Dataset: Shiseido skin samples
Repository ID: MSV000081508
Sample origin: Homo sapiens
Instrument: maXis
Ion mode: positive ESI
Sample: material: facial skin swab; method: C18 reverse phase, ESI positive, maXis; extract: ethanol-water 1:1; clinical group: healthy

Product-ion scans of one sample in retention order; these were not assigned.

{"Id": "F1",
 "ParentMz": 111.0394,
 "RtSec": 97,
 "msms": [[79.015, 78], [88.023, 100], [90.114, 44], [91.030, 53], [91.061, 20], [100.006, 25], [100.117, 40]]}

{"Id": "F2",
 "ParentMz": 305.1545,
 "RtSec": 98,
 "msms": [[107.005, 10], [115.077, 11], [127.025, 2], [212.961, 7], [213.893, 14], [219.021, 8], [230.924, 11], [233.898, 10], [248.947, 8], [261.113, 7], [267.929, 7], [268.944, 8], [274.907, 12], [275.911, 9], [277.063, 9], [277.942, 8], [279.054, 5], [286.931, 12], [287.930, 4], [294.906, 10], [302.938, 8], [303.180, 9], [303.265, 12], [305.157, 100]]}

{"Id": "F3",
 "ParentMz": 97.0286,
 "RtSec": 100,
 "msms": [[84.532, 94], [88.021, 100]]}

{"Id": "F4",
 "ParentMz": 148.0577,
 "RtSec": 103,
 "msms": [[84.963, 13], [95.029, 13], [96.035, 16], [102.972, 17], [108.964, 15], [117.040, 5], [124.964, 5], [126.040, 11], [130.014, 16], [135.034, 11], [139.051, 100], [148.056, 40]]}

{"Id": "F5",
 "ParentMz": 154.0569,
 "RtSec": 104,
 "msms": [[101.029, 4], [106.988, 8], [110.029, 21], [113.959, 8], [115.972, 7], [125.004, 18], [132.043, 13], [134.989, 7], [136.085, 7], [141.051, 8], [142.983, 6], [154.056, 100]]}

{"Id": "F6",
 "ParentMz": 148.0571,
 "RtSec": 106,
 "msms": [[88.933, 8], [96.996, 6], [113.037, 16], [113.962, 6], [120.022, 8], [126.046, 32], [128.950, 9], [129.018, 10], [130.031, 8], [130.973, 12], [139.052, 100], [148.058, 70]]}

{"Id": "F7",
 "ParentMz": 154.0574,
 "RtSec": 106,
 "msms": [[97.959, 12], [99.886, 3], [101.024, 10], [117.938, 8], [124.977, 9], [124.999, 10], [128.042, 10], [132.043, 29], [133.044, 12], [142.989, 12], [145.017, 16], [154.058, 100]]}

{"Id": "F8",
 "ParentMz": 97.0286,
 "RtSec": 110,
 "msms": [[97.006, 100], [97.140, 5]]}

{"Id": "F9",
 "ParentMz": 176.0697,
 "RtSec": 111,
 "msms": [[96.997, 6], [100.986, 6], [106.992, 10], [110.030, 8], [120.951, 5], [125.002, 5], [126.047, 6], [132.046, 6], [133.978, 6], [138.964, 5], [143.987, 7], [148.032, 5], [154.055, 14], [156.977, 19], [158.001, 4], [158.971, 5], [158.990, 2], [161.010, 6], [161.199, 1], [165.061, 2], [168.923, 3], [176.070, 100]]}

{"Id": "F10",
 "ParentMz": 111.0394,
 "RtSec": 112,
 "msms": [[79.019, 19], [87.005, 37], [88.023, 100], [97.031, 53], [99.017, 24], [109.037, 16]]}

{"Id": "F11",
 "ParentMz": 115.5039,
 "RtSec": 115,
 "msms": [[105.259, 100]]}

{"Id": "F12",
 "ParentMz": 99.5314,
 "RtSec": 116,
 "msms": [[79.016, 38], [88.022, 100], [97.026, 21]]}

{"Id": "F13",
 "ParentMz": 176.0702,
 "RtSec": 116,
 "msms": [[84.964, 2], [110.030, 2], [110.147, 2], [123.038, 3], [125.961, 3], [132.041, 3], [138.962, 3], [139.050, 3], [141.047, 3], [145.051, 2], [148.057, 4], [154.059, 19], [155.054, 3], [156.962, 13], [158.972, 3], [159.969, 3], [161.980, 2], [172.980, 3], [176.070, 100]]}

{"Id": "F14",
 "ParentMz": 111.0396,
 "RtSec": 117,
 "msms": [[87.003, 47], [89.019, 46], [97.032, 84], [99.015, 20], [100.031, 100]]}

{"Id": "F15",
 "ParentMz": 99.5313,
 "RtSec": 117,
 "msms": [[79.017, 100], [87.005, 45], [91.030, 25], [97.137, 6]]}

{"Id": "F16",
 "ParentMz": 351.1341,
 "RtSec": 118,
 "msms": [[124.036, 8], [183.903, 9], [197.001, 6], [219.050, 7], [223.102, 6], [237.072, 23], [241.072, 8], [247.871, 9], [259.921, 14], [262.920, 7], [263.096, 8], [268.822, 11], [270.852, 6], [274.030, 6], [277.095, 9], [280.860, 7], [283.845, 9], [289.089, 6], [290.893, 7], [296.862, 5], [301.073, 7], [306.909, 5], [307.101, 12], [307.128, 6], [319.087, 12], [324.878, 8], [326.963, 11], [330.971, 11], [331.988, 8], [335.023, 10], [338.905, 18], [339.907, 8], [345.235, 6], [347.888, 7], [349.196, 8], [351.137, 100]]}

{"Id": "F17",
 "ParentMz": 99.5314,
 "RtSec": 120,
 "msms": [[79.020, 40], [84.960, 32], [88.022, 100]]}

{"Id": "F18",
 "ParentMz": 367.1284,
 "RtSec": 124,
 "msms": [[189.043, 7], [207.054, 6], [233.067, 9], [251.081, 13], [277.095, 14], [278.098, 4], [321.122, 100], [322.127, 12]]}

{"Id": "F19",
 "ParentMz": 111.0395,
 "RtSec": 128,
 "msms": [[79.017, 71], [88.024, 100], [88.951, 27], [96.005, 7], [99.017, 40], [101.036, 5]]}

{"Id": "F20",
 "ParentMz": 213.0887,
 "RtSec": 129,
 "msms": [[94.018, 7], [95.085, 5], [99.987, 4], [106.967, 10], [125.032, 6], [133.976, 6], [138.044, 21], [142.987, 7], [152.949, 4], [153.952, 4], [154.955, 6], [156.964, 5], [157.018, 5], [160.055, 59], [166.932, 6], [169.060, 16], [171.968, 4], [172.970, 8], [182.073, 23], [187.044, 7], [188.971, 7], [193.040, 5], [195.127, 5], [202.943, 5], [206.981, 5], [209.949, 5], [213.087, 100]]}

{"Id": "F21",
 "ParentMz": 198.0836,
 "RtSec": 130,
 "msms": [[100.996, 1], [118.998, 1], [135.033, 1], [138.967, 3], [145.052, 1], [153.042, 1], [154.056, 10], [157.976, 1], [158.969, 1], [163.032, 1], [167.060, 5], [171.052, 1], [174.979, 3], [175.029, 2], [176.070, 24], [176.979, 1], [177.972, 1], [178.977, 3], [179.989, 1], [180.951, 1], [193.037, 2], [195.087, 2], [196.088, 2], [198.083, 100]]}

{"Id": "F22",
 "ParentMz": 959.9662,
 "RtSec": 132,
 "msms": [[113.928, 2], [319.934, 6], [333.849, 5], [502.741, 10], [509.924, 6], [518.801, 4], [525.944, 3], [531.730, 8], [551.031, 5], [568.828, 8], [572.136, 5], [630.777, 7], [726.303, 3], [753.764, 5], [759.677, 6], [761.852, 11], [769.143, 3], [825.958, 4], [826.581, 4], [827.009, 8], [833.752, 10], [839.200, 9], [863.658, 7], [871.614, 5], [880.383, 3], [917.110, 4], [930.594, 9], [943.926, 9], [946.560, 3], [957.412, 3], [957.902, 6], [957.994, 17], [959.961, 100]]}

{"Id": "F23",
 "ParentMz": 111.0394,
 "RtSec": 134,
 "msms": [[79.515, 30], [81.519, 32], [87.004, 33], [88.024, 100], [89.755, 6], [90.523, 49], [91.267, 5], [96.522, 11], [97.535, 25], [98.516, 51], [100.034, 27], [106.521, 35], [107.514, 25], [108.537, 89]]}

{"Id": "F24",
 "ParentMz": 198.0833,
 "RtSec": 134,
 "msms": [[107.050, 1], [127.045, 1], [132.046, 4], [139.047, 3], [142.956, 3], [142.985, 2], [145.018, 4], [145.052, 11], [146.958, 1], [147.017, 2], [148.056, 2], [152.059, 2], [153.016, 1], [154.061, 4], [161.065, 3], [164.982, 2], [169.062, 3], [174.984, 3], [175.032, 2], [175.956, 1], [176.070, 17], [176.979, 2], [179.025, 1], [179.984, 1], [182.092, 2], [192.981, 2], [193.036, 2], [198.083, 100]]}

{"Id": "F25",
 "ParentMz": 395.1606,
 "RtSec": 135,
 "msms": [[189.046, 10], [196.785, 3], [207.046, 22], [208.219, 3], [219.053, 12], [233.083, 21], [234.171, 10], [235.103, 10], [237.069, 23], [247.140, 8], [263.078, 23], [263.758, 2], [265.032, 7], [265.881, 9], [271.037, 19], [277.914, 19], [307.103, 15], [307.143, 12], [307.683, 4], [317.051, 15], [324.025, 19], [326.129, 3], [332.848, 9], [338.887, 10], [346.199, 9], [347.176, 5], [351.131, 19], [362.143, 3], [364.390, 17], [368.865, 17], [391.366, 7], [392.874, 13], [393.059, 10], [393.169, 14], [393.194, 12], [395.162, 100]]}

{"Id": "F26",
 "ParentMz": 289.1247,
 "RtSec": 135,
 "msms": [[104.052, 17], [157.084, 24], [158.119, 26], [161.159, 4], [170.137, 20], [184.944, 15], [194.903, 18], [200.025, 14], [207.051, 14], [210.887, 16], [212.922, 28], [213.917, 6], [221.075, 15], [222.816, 3], [230.932, 22], [232.879, 5], [242.926, 26], [251.919, 17], [254.876, 14], [260.088, 20], [264.908, 3], [268.069, 14], [287.080, 6], [287.147, 16], [289.126, 100]]}

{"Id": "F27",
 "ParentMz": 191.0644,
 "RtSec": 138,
 "msms": [[84.962, 3], [95.083, 3], [132.958, 4], [138.032, 30], [147.036, 13], [156.968, 3], [159.064, 5], [160.046, 11], [160.991, 2], [162.018, 6], [163.029, 2], [164.001, 1], [169.047, 4], [174.973, 17], [179.002, 18], [191.064, 100]]}

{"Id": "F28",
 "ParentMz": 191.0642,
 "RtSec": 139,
 "msms": [[84.959, 36], [88.950, 21], [123.962, 24], [125.983, 36], [138.033, 24], [144.021, 16], [157.187, 5], [160.990, 17], [162.003, 15], [169.046, 29], [174.981, 34], [176.979, 14], [177.008, 32], [178.998, 45], [182.058, 36], [183.078, 20], [191.064, 100]]}

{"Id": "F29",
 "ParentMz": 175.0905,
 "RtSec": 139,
 "msms": [[106.992, 34], [121.031, 18], [125.004, 27], [131.066, 16], [138.960, 14], [148.074, 15], [148.147, 3], [154.050, 22], [156.960, 100], [157.979, 17], [158.006, 27], [158.971, 23], [175.091, 69]]}

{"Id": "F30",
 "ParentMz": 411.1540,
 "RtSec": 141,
 "msms": [[189.039, 3], [207.054, 5], [217.169, 6], [233.073, 16], [234.073, 5], [247.871, 3], [251.082, 3], [256.884, 4], [259.084, 5], [261.881, 7], [262.872, 8], [263.080, 4], [304.165, 5], [309.903, 3], [310.929, 4], [315.853, 3], [318.857, 3], [331.236, 4], [332.871, 4], [334.873, 4], [350.874, 5], [365.148, 100], [365.220, 4], [366.150, 20], [370.873, 4], [372.859, 3], [372.885, 5], [376.366, 6], [380.856, 5], [386.893, 9], [389.848, 5], [391.849, 5], [393.207, 3], [396.048, 4]]}

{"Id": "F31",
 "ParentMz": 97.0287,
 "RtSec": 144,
 "msms": [[78.999, 100], [88.023, 22]]}

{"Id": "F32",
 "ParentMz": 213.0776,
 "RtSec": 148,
 "msms": [[89.059, 14], [109.099, 8], [124.974, 21], [133.088, 8], [133.981, 9], [136.173, 7], [138.034, 19], [142.985, 11], [147.035, 16], [160.045, 12], [166.928, 14], [168.134, 7], [172.964, 9], [173.933, 9], [176.984, 11], [179.001, 13], [191.064, 7], [194.942, 8], [194.990, 7], [195.119, 7], [196.941, 8], [200.949, 13], [204.006, 7], [205.010, 19], [210.949, 12], [213.077, 100]]}

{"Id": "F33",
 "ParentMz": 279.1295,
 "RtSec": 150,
 "msms": [[86.096, 6], [137.068, 2], [157.086, 2], [160.055, 5], [160.113, 3], [163.030, 4], [167.065, 13], [168.065, 3], [175.029, 3], [176.067, 3], [177.037, 2], [182.071, 12], [189.080, 9], [195.909, 3], [204.082, 17], [211.090, 4], [214.931, 3], [224.890, 4], [225.061, 2], [226.092, 4], [227.101, 4], [230.932, 3], [233.902, 3], [235.103, 3], [248.943, 3], [250.936, 3], [251.911, 4], [252.083, 4], [254.968, 3], [256.105, 3], [257.121, 8], [263.074, 3], [269.915, 9], [270.008, 3], [270.123, 2], [279.127, 100]]}

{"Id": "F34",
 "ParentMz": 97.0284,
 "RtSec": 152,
 "msms": [[78.997, 100]]}

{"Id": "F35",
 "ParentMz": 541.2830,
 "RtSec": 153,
 "msms": [[124.079, 2], [202.948, 2], [312.920, 2], [332.066, 2], [332.883, 2], [363.085, 2], [368.874, 2], [395.471, 2], [415.194, 2], [428.833, 3], [436.907, 3], [437.871, 2], [446.866, 4], [455.116, 2], [458.806, 2], [472.811, 2], [479.246, 4], [479.285, 2], [479.771, 2], [480.242, 3], [480.480, 2], [498.498, 10], [499.027, 2], [499.148, 2], [506.981, 2], [507.116, 3], [507.496, 16], [508.006, 6], [510.002, 4], [510.201, 2], [510.521, 2], [516.508, 3], [519.019, 3], [531.527, 3], [539.274, 3], [541.283, 100]]}

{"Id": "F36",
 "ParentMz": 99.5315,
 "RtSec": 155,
 "msms": [[79.500, 16], [88.022, 61], [99.532, 100]]}

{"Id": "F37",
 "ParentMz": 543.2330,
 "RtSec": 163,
 "msms": [[132.987, 17], [193.083, 13], [233.072, 20], [238.965, 13], [249.005, 14], [254.875, 17], [255.048, 15], [303.119, 16], [316.992, 13], [321.929, 17], [332.856, 16], [334.927, 13], [348.989, 20], [360.851, 14], [369.849, 16], [375.807, 14], [381.098, 15], [382.854, 26], [383.819, 13], [386.786, 14], [389.849, 15], [391.357, 14], [419.840, 29], [426.159, 22], [431.942, 14], [443.163, 19], [446.455, 14], [448.833, 15], [455.205, 16], [485.457, 15], [497.229, 100], [498.226, 21], [498.490, 37], [507.500, 85], [507.995, 23], [516.502, 30]]}

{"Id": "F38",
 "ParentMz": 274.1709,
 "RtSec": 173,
 "msms": [[89.061, 90], [89.088, 56], [126.980, 36], [133.086, 28], [151.040, 43], [163.144, 32], [174.973, 30], [177.111, 100], [183.008, 38], [198.952, 22], [202.107, 44], [203.913, 47], [222.945, 33], [233.915, 70], [234.950, 84], [236.943, 29], [237.039, 64], [239.046, 58], [249.962, 34], [254.932, 32], [254.954, 40], [257.965, 25], [261.913, 61], [265.180, 25]]}

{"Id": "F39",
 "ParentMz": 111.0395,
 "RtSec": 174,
 "msms": [[79.000, 56], [79.017, 39], [88.022, 100], [90.950, 48], [97.028, 44]]}

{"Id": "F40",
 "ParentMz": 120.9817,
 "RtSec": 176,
 "msms": [[84.960, 100], [102.011, 10], [102.971, 53], [112.966, 4], [120.981, 50]]}
